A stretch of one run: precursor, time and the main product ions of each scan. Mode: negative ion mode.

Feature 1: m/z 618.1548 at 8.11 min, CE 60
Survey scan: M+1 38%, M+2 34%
[61.987,154] | [143.962,141] | [160.841,199] | [162.838,1000] | [390.073,134]

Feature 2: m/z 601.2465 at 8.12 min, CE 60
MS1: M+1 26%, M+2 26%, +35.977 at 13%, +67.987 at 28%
[61.987,958] | [65.924,429] | [115.919,1000] | [198.056,491]

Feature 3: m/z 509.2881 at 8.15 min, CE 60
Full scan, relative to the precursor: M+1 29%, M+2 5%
[51.045,34] | [78.958,1000] | [79.956,51] | [140.033,34] | [281.249,42] | [295.702,35] | [351.309,40]

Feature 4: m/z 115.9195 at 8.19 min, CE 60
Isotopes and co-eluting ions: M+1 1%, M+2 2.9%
[97.930,16] | [99.924,1000] | [100.925,34] | [115.919,102]

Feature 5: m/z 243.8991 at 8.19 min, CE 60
[61.987,1000] | [67.200,18] | [70.367,19] | [89.426,20] | [89.924,26] | [92.344,31] | [98.349,20] | [116.515,19] | [119.922,31] | [212.713,25]

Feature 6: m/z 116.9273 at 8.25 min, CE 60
[99.924,1000] | [100.924,118] | [116.927,156]

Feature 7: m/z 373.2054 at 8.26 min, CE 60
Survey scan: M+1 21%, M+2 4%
[71.013,12] | [79.956,1000] | [133.173,11] | [136.963,11] | [173.970,13]

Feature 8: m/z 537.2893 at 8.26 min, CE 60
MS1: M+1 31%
[52.033,49] | [68.091,52] | [78.957,72] | [79.956,230] | [95.951,61] | [96.959,1000] | [263.063,62] | [323.081,72] | [407.344,60] | [409.772,59]

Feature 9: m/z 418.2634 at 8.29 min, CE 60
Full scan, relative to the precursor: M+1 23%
[61.987,696] | [72.021,476] | [99.924,1000] | [174.868,543] | [197.997,499]

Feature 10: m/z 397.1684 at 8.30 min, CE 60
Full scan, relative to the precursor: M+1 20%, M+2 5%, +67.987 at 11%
[98.883,48] | [99.924,1000] | [100.932,61] | [115.919,210] | [116.927,800] | [118.022,46] | [142.940,59] | [257.214,56] | [342.297,54]

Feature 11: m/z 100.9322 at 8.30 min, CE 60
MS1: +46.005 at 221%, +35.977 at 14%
[99.924,1000] | [100.924,104] | [100.932,62] | [100.960,28]

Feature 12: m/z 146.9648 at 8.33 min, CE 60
[58.958,11] | [61.987,1000] | [87.924,21] | [92.344,11]

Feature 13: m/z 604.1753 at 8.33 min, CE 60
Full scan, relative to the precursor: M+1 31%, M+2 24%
[61.987,118] | [109.924,65] | [112.038,62] | [125.872,128] | [160.841,271] | [162.838,1000] | [308.734,62] | [496.909,75] | [559.136,76]

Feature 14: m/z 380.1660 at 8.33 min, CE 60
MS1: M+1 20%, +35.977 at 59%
[96.959,196] | [99.925,1000] | [103.936,113] | [120.107,126] | [178.202,146]

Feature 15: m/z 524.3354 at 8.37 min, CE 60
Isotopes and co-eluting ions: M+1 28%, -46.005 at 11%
[59.048,68] | [78.958,1000] | [79.956,76] | [80.940,77] | [96.959,310] | [146.930,95] | [445.154,82]

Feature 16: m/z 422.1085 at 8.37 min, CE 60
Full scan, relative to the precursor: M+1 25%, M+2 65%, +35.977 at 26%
[61.987,201] | [65.958,173] | [93.076,171] | [107.947,174] | [125.872,1000] | [126.880,702] | [157.862,222] | [159.903,223] | [255.126,163]

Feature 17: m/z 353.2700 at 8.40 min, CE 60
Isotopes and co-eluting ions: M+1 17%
[67.842,690] | [71.110,548] | [76.705,923] | [96.959,1000]

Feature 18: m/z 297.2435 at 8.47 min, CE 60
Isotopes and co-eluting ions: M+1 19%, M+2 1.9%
[58.037,430] | [79.943,403] | [115.877,489] | [185.231,425] | [297.243,1000]

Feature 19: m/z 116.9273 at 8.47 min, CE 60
[99.924,1000] | [100.924,115] | [116.927,126]

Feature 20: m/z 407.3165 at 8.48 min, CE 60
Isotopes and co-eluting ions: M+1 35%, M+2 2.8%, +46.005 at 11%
[78.045,925] | [202.803,869] | [235.190,927] | [371.283,1000]

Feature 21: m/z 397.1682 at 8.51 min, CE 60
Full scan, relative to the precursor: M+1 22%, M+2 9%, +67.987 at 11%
[74.023,55] | [99.924,1000] | [115.919,216] | [116.927,769] | [364.405,57]

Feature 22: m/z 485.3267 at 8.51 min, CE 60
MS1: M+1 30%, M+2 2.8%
[160.991,990] | [230.288,907] | [247.125,905] | [435.119,1000]

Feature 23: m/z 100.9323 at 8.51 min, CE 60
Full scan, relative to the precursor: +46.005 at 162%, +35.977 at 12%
[76.924,86] | [100.932,1000]

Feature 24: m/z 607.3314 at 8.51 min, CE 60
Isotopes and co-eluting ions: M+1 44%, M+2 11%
[61.987,164] | [74.098,173] | [79.956,793] | [95.951,1000] | [96.958,712] | [103.900,173] | [104.012,170] | [342.044,194] | [524.997,166] | [564.506,206]

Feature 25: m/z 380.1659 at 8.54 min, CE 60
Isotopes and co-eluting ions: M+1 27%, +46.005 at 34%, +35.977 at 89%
[65.979,95] | [96.958,123] | [99.924,1000] | [120.976,95] | [134.967,108] | [320.977,128] | [331.969,120]

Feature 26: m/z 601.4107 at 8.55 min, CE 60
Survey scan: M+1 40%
[61.987,867] | [107.993,917] | [111.956,834] | [190.206,870] | [253.106,946] | [358.238,1000] | [376.188,896] | [480.703,942]

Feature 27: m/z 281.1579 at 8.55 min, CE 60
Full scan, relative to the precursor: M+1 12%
[62.095,391] | [85.913,429] | [92.338,462] | [92.343,1000] | [104.587,433] | [108.113,444] | [244.349,553]

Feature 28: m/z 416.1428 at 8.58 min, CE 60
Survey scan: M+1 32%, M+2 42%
[50.090,166] | [61.987,190] | [66.538,163] | [75.165,191] | [92.342,451] | [99.924,1000] | [106.240,186] | [118.898,334] | [125.245,182] | [128.742,218]

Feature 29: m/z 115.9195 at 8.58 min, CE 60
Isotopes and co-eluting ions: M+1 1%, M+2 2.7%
[97.930,12] | [99.924,1000] | [100.925,39] | [115.919,110]

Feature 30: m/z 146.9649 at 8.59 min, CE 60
[58.957,14] | [61.987,1000] | [87.924,22]

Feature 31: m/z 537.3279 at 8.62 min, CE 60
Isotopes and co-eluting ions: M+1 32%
[79.956,496] | [96.959,1000] | [150.093,512] | [154.110,550] | [164.113,481] | [285.144,490]

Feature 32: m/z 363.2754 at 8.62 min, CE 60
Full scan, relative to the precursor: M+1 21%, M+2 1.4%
[87.069,458] | [96.959,1000] | [99.924,515] | [153.083,380] | [287.990,522]

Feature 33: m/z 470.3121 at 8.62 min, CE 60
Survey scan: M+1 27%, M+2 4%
[61.987,1000] | [78.958,60] | [107.986,49] | [233.895,52] | [249.019,44] | [258.795,52]

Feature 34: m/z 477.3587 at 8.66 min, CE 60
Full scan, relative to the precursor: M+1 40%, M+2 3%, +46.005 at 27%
[79.956,961] | [82.968,725] | [96.959,1000] | [99.925,799] | [106.097,720] | [279.320,776] | [310.978,833]

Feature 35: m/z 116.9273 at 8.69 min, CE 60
[99.924,1000] | [100.925,113] | [116.927,125]

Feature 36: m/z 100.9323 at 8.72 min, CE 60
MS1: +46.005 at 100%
[99.924,1000] | [100.924,98] | [100.932,55] | [100.959,33]

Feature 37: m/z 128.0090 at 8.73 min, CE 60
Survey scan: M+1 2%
[62.959,713] | [66.208,861] | [78.838,893] | [92.344,1000]

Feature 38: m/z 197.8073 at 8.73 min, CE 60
[55.151,72] | [60.851,71] | [61.987,1000] | [63.226,74] | [64.496,80] | [91.241,102] | [160.841,127] | [162.838,589]

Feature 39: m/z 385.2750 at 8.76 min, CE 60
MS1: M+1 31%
[99.924,1000] | [117.026,639] | [170.938,534] | [314.827,664]

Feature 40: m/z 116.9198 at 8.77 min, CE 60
[99.924,1000] | [100.924,117]

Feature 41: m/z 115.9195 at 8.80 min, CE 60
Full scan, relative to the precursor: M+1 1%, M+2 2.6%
[97.930,14] | [99.924,1000] | [100.925,43] | [115.919,102]

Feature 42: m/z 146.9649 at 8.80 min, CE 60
[58.958,21] | [61.987,1000] | [87.924,44]

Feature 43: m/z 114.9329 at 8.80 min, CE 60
[97.930,118] | [99.924,1000] | [114.933,26]

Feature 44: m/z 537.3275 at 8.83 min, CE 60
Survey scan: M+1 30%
[54.031,190] | [79.956,1000] | [95.951,913] | [96.959,844] | [98.109,181] | [98.925,228] | [110.841,214] | [331.938,225] | [448.220,246] | [533.390,247]

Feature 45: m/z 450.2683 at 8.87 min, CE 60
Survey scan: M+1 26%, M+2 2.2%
[63.961,1000] | [97.026,91] | [99.985,440] | [120.984,92] | [163.864,94] | [253.133,105]

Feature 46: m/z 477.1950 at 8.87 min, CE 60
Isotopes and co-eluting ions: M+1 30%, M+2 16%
[99.878,134] | [99.925,1000] | [116.927,701] | [176.111,140] | [404.012,137]

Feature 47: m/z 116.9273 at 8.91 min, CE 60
[99.924,1000] | [100.924,128] | [116.927,130]

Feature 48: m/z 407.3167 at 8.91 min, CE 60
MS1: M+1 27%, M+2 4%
[59.769,185] | [74.705,181] | [79.920,213] | [80.773,219] | [81.033,243] | [87.086,193] | [92.344,1000] | [92.504,201]

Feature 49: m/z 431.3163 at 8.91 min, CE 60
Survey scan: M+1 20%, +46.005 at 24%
[65.387,749] | [73.613,712] | [92.340,811] | [111.297,825] | [111.397,727] | [112.809,817] | [167.567,918] | [177.993,734] | [226.288,752] | [282.143,1000]

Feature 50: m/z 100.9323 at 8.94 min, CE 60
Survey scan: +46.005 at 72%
[99.924,1000] | [100.925,99] | [100.932,65] | [100.960,29]

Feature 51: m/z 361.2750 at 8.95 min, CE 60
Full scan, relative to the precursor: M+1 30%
[53.912,816] | [67.892,858] | [67.946,765] | [201.981,951] | [229.013,1000] | [248.253,865]

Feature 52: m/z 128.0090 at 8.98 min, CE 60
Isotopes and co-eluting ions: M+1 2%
[51.248,530] | [51.372,466] | [55.397,490] | [61.167,485] | [78.813,524] | [85.753,605] | [92.340,1000]

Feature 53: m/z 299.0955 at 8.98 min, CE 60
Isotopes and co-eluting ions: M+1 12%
[64.884,45] | [99.924,1000] | [100.924,55] | [100.932,63] | [115.919,106] | [116.927,836] | [117.928,51] | [123.869,43]

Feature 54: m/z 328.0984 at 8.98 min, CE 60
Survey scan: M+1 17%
[69.054,41] | [74.046,38] | [95.061,37] | [99.924,1000]

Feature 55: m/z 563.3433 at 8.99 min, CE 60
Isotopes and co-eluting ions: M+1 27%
[54.940,635] | [130.842,794] | [517.863,800] | [521.345,1000]

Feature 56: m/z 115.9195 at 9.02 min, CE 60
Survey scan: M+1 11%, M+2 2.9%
[97.930,14] | [99.924,1000] | [100.925,35] | [115.919,104]

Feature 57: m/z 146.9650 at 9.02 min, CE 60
[58.958,19] | [61.987,1000] | [87.924,36]

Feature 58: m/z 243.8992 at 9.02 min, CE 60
[61.987,1000] | [62.319,38] | [92.342,92] | [99.924,47] | [113.523,44] | [125.371,38] | [131.718,35] | [141.430,39]

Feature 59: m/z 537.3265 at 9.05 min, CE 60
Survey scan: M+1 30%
[79.956,929] | [80.964,147] | [95.951,1000] | [96.959,697] | [343.021,113]

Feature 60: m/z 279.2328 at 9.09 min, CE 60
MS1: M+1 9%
[58.788,265] | [66.694,237] | [92.338,315] | [92.344,1000] | [101.547,320] | [237.303,323] | [262.145,362]

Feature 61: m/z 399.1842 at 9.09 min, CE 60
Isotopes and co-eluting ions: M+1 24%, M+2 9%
[57.026,11] | [75.877,14] | [99.924,1000] | [100.925,57] | [100.932,111] | [115.919,261] | [116.927,904] | [117.927,58] | [312.278,14] | [335.090,14]

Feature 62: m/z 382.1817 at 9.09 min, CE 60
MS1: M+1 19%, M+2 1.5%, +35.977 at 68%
[88.873,70] | [99.924,1000] | [116.927,77] | [169.835,76]

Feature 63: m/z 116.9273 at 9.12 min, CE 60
[99.924,1000] | [100.924,129] | [116.927,131]

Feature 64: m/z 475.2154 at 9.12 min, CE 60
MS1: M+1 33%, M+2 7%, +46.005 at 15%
[96.959,11] | [99.924,891] | [100.925,31] | [100.932,47] | [115.919,146] | [116.927,1000] | [117.927,44] | [475.214,13]

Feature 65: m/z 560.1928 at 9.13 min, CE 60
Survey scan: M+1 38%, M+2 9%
[58.028,23] | [61.987,54] | [99.924,723] | [115.919,194] | [116.927,1000] | [117.927,43] | [276.165,30] | [316.661,29]

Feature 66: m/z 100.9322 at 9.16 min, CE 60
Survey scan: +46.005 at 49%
[99.924,1000] | [100.925,88] | [100.932,50] | [100.959,20]

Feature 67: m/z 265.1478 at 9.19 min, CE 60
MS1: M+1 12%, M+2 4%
[79.956,220] | [95.951,56] | [96.959,1000]

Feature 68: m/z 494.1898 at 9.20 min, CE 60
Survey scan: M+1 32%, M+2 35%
[61.987,210] | [84.076,165] | [96.959,195] | [99.924,1000] | [118.898,810] | [467.095,178]

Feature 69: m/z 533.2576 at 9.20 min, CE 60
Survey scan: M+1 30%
[66.996,71] | [79.956,1000] | [83.049,170] | [95.951,329] | [96.958,402] | [187.959,79] | [330.029,68] | [333.815,78] | [388.225,88]

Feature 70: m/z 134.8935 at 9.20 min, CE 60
[79.988,11] | [97.930,17] | [99.924,1000] | [100.924,133] | [134.893,381]

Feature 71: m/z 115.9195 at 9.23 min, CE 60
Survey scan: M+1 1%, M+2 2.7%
[97.930,14] | [99.924,1000] | [100.925,40] | [115.919,109]

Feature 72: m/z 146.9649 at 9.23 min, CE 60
[58.957,22] | [61.987,1000] | [87.924,28]

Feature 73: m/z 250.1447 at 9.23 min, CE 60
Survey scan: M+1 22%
[53.005,240] | [67.594,405] | [71.820,293] | [78.204,300] | [92.342,1000] | [118.451,323] | [134.534,327]

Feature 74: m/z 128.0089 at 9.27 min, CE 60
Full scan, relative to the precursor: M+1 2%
[54.613,367] | [60.160,392] | [65.851,407] | [70.569,441] | [92.339,703] | [92.344,1000] | [94.422,478] | [98.559,417]

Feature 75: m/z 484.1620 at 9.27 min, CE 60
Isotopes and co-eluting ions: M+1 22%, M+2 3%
[61.987,178] | [90.988,30] | [99.924,795] | [100.925,41] | [115.920,294] | [116.927,1000] | [302.781,38] | [351.729,36]

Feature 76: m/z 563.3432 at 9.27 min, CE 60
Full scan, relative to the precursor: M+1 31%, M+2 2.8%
[50.940,618] | [61.987,1000] | [65.068,706] | [99.924,762] | [112.949,856] | [293.783,847] | [476.379,982] | [529.091,896]

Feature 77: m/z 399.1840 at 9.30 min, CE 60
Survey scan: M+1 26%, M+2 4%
[84.937,10] | [99.924,945] | [100.925,54] | [100.932,96] | [115.919,203] | [116.927,1000] | [117.927,45]

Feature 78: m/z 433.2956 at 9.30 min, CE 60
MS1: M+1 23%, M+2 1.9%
[59.012,1000] | [67.952,47] | [86.899,46] | [99.925,107] | [116.927,124] | [138.895,49] | [303.921,65] | [308.892,56] | [310.370,52] | [381.452,56]

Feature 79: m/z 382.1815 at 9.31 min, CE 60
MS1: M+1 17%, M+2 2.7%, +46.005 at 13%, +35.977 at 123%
[66.932,25] | [96.959,48] | [99.924,1000] | [100.924,53] | [100.932,29] | [116.928,37] | [378.964,30]

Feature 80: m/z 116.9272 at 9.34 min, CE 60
[99.924,1000] | [100.924,118] | [116.927,124]

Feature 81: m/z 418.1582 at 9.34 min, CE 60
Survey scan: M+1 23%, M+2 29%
[61.987,31] | [99.924,1000] | [100.924,31] | [116.928,40] | [118.898,502] | [134.893,32] | [399.401,27] | [406.293,32]

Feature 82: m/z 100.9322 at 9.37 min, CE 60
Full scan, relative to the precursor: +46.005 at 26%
[99.924,1000] | [100.925,114] | [100.932,61] | [100.960,17]

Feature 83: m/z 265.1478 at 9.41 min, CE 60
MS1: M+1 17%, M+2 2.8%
[72.930,19] | [79.956,279] | [95.950,40] | [96.959,1000]

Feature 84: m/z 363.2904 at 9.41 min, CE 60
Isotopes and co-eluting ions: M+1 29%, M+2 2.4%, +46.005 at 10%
[63.000,560] | [81.033,675] | [82.077,573] | [96.958,1000] | [245.782,641]

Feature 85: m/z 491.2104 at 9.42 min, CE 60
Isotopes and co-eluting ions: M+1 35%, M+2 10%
[61.059,52] | [79.956,387] | [99.924,1000] | [115.919,122] | [116.927,678] | [139.106,52] | [167.906,58]

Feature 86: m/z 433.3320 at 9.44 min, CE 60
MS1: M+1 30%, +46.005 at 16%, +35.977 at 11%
[61.987,853] | [62.926,824] | [175.945,978] | [231.969,1000]

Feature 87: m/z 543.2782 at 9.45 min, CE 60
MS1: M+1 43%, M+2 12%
[61.987,125] | [99.924,482] | [100.932,140] | [115.919,1000] | [147.138,80] | [197.145,107] | [467.891,86] | [499.604,89]

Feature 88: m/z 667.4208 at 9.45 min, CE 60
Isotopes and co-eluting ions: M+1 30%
[59.897,778] | [67.883,726] | [108.123,780] | [142.934,1000] | [235.050,858] | [244.216,819] | [362.120,853] | [409.229,848]

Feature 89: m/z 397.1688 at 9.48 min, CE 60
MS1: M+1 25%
[57.930,40] | [99.924,965] | [100.924,65] | [115.919,184] | [116.927,1000] | [360.289,47]

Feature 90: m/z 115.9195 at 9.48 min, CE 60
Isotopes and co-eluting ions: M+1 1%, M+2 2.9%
[97.930,11] | [99.924,1000] | [100.924,45] | [115.919,125]

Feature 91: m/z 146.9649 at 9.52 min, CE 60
[58.957,15] | [61.987,1000] | [87.924,29]

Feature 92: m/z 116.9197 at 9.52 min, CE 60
[99.924,1000] | [100.925,127] | [101.923,13]

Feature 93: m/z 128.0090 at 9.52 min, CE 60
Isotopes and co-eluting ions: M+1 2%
[50.825,856] | [51.038,948] | [54.125,875] | [71.836,909] | [100.097,974] | [107.443,1000]

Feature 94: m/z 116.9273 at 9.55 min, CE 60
[99.924,1000] | [100.924,131] | [101.923,12] | [116.927,127]

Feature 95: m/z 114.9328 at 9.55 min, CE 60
[92.344,10] | [97.930,87] | [99.924,1000] | [114.933,18]

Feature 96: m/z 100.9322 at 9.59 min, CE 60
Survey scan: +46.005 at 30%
[99.924,1000] | [100.925,94] | [100.932,60] | [100.960,17]

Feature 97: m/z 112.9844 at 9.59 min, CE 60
[63.111,22] | [63.940,23] | [65.052,22] | [79.145,20] | [81.479,23] | [90.750,23] | [97.930,1000] | [99.356,23] | [107.319,25]

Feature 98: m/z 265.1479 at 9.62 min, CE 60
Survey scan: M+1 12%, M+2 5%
[79.956,195] | [95.951,54] | [96.959,1000]

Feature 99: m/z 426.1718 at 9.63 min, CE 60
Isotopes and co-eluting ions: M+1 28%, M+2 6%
[79.939,59] | [99.924,1000] | [100.925,67] | [116.927,145] | [147.844,70] | [203.944,73] | [206.877,70]

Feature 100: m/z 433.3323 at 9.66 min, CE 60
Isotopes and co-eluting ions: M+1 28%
[81.557,437] | [92.339,841] | [92.345,1000] | [94.524,375] | [98.763,451] | [105.681,460] | [107.660,447] | [389.913,450]

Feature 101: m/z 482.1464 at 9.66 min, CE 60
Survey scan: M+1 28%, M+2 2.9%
[89.006,93] | [99.924,793] | [116.927,1000] | [210.818,105] | [261.292,85] | [435.091,118]

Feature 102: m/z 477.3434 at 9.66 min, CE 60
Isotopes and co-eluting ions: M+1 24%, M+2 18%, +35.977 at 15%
[66.924,639] | [67.899,822] | [79.956,1000] | [97.887,774] | [99.884,833] | [109.915,856] | [152.985,774] | [160.028,715] | [367.974,831] | [409.378,979]

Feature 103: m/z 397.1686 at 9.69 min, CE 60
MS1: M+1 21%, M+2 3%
[99.924,942] | [100.932,49] | [115.919,199] | [116.927,1000] | [191.780,37] | [218.982,43] | [240.300,44] | [276.295,45] | [279.166,36] | [378.251,41]

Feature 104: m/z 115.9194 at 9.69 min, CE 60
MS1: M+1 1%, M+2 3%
[97.930,15] | [99.924,1000] | [100.925,44] | [115.919,136]

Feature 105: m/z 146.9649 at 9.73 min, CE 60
[61.987,1000] | [87.924,28]

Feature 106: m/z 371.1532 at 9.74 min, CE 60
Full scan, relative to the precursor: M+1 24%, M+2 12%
[57.033,40] | [99.924,1000] | [100.925,58] | [115.919,93] | [116.927,865] | [117.927,42] | [122.924,43] | [203.943,46] | [246.773,40]

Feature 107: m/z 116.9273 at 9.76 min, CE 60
[99.924,1000] | [100.925,149] | [101.923,17] | [116.927,109]

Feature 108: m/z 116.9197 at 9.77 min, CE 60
[99.924,1000] | [100.925,135] | [101.923,14]

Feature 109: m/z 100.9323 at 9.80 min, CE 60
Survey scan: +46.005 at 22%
[99.924,1000] | [100.925,90] | [100.932,66] | [100.960,11]

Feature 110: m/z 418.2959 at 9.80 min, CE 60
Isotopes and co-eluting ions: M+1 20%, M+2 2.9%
[61.987,1000] | [80.958,716] | [110.125,545] | [293.976,722] | [414.814,660]

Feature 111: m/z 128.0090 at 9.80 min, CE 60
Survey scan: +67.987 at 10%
[51.002,639] | [51.728,684] | [60.966,740] | [71.769,1000] | [74.583,702] | [74.856,729]

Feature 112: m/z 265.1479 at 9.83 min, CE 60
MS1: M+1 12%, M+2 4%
[79.956,211] | [95.951,52] | [96.959,1000]

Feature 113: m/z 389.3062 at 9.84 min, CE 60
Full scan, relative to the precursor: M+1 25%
[72.082,361] | [79.579,309] | [82.873,356] | [84.755,343] | [92.339,418] | [92.344,1000] | [187.623,332] | [234.610,381] | [267.447,383]

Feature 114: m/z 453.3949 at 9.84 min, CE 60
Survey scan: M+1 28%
[61.961,211] | [73.511,211] | [87.044,1000] | [92.344,934] | [98.836,206] | [192.317,243]

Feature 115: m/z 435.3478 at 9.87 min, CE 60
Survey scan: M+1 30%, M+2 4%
[63.952,392] | [74.096,374] | [77.959,460] | [81.033,746] | [111.961,388] | [122.036,552] | [149.094,477] | [254.900,551] | [382.308,615] | [435.347,1000]

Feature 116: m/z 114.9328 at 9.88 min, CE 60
[97.930,80] | [99.924,1000] | [114.933,17]

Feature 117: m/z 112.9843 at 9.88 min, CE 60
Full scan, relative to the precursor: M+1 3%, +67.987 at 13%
[53.102,16] | [53.490,16] | [53.670,15] | [53.829,17] | [66.350,16] | [75.088,16] | [75.113,17] | [76.114,17] | [90.252,20] | [97.930,1000]

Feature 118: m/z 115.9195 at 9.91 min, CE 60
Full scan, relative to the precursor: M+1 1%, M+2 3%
[97.930,11] | [99.924,1000] | [100.924,54] | [115.919,142]

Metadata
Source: Rattus norvegicus
Acquired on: Thermo Q Exactive Orbitrap
Sample: treatment: Rhododendron molle extract; time: 2 weeks; material: feces; health: CCl4-induced liver fibrosis; chromatography: Reversed phase; ACQUITY UPLC HSS T3 (100 x 2.1mm, 1.8um)
Dataset: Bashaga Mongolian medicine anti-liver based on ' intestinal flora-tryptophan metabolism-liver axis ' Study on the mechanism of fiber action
